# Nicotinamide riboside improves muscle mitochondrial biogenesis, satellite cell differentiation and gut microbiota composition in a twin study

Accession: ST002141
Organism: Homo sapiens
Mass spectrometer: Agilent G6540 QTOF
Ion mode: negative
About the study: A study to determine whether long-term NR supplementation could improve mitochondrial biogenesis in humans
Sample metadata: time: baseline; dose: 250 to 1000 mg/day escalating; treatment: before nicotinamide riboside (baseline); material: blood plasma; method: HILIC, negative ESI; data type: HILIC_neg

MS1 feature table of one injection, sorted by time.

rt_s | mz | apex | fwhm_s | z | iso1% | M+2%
320 | 486.992 | 1.3e3 | 9 | - | - | -
320 | 708.998 | 1.3e3 | 9 | - | - | -
320 | 929.006 | 1.1e3 | 30 | - | - | -
321 | 444.989 | 1.2e3 | 6 | - | - | -
321 | 721.003 | 1.1e3 | 4 | - | - | -
321 | 212.966 | 1.2e3 | 5 | - | - | -
321 | 502.998 | 1.2e3 | 10 | - | - | -
321 | 362.989 | 1.2e3 | 13 | - | - | -
321 | 760.998 | 1.1e3 | 7 | - | - | -
321 | 931.007 | 1.1e3 | 46 | - | - | -
322 | 256.987 | 1.7e3 | 73 | - | - | -
322 | 462.992 | 1.5e3 | 21 | - | - | -
322 | 538.994 | 1.4e3 | 34 | - | - | -
322 | 430.997 | 1.3e3 | 13 | - | - | -
322 | 732.999 | 1.2e3 | 23 | - | - | -
322 | 790.996 | 1.1e3 | 10 | - | - | -
322 | 590.989 | 1.4e3 | 6 | - | - | -
322 | 1003.008 | 1.1e3 | 49 | - | - | -
322 | 286.951 | 1.1e3 | 18 | - | - | -
323 | 592.995 | 1.4e3 | 31 | - | - | -
323 | 772.996 | 1.1e3 | 17 | - | - | -
324 | 482.994 | 1.7e3 | 53 | - | - | -
324 | 747.000 | 1.4e3 | 71 | - | - | -
324 | 515.000 | 1.4e3 | 5 | - | - | -
324 | 701.002 | 1.3e3 | 11 | - | - | -
324 | 224.996 | 1.2e3 | 17 | - | - | -
324 | 588.998 | 1.4e3 | 12 | - | - | -
324 | 668.997 | 1.2e3 | 10 | - | - | -
325 | 434.999 | 1.8e3 | 9 | - | - | -
325 | 511.001 | 1.3e3 | 4 | - | - | -
325 | 322.996 | 1.3e3 | 9 | - | - | -
326 | 304.987 | 1.7e3 | 17 | - | - | -
326 | 566.993 | 1.5e3 | 11 | - | - | -
326 | 512.997 | 1.3e3 | 18 | - | - | -
326 | 736.998 | 1.2e3 | 16 | - | - | -
326 | 336.986 | 1.0e3 | 6 | - | - | -
326 | 296.996 | 1.7e3 | 21 | - | - | -
326 | 744.994 | 1.4e3 | 39 | - | - | -
326 | 604.998 | 1.4e3 | 15 | - | - | -
326 | 366.988 | 1.4e3 | 7 | - | - | -
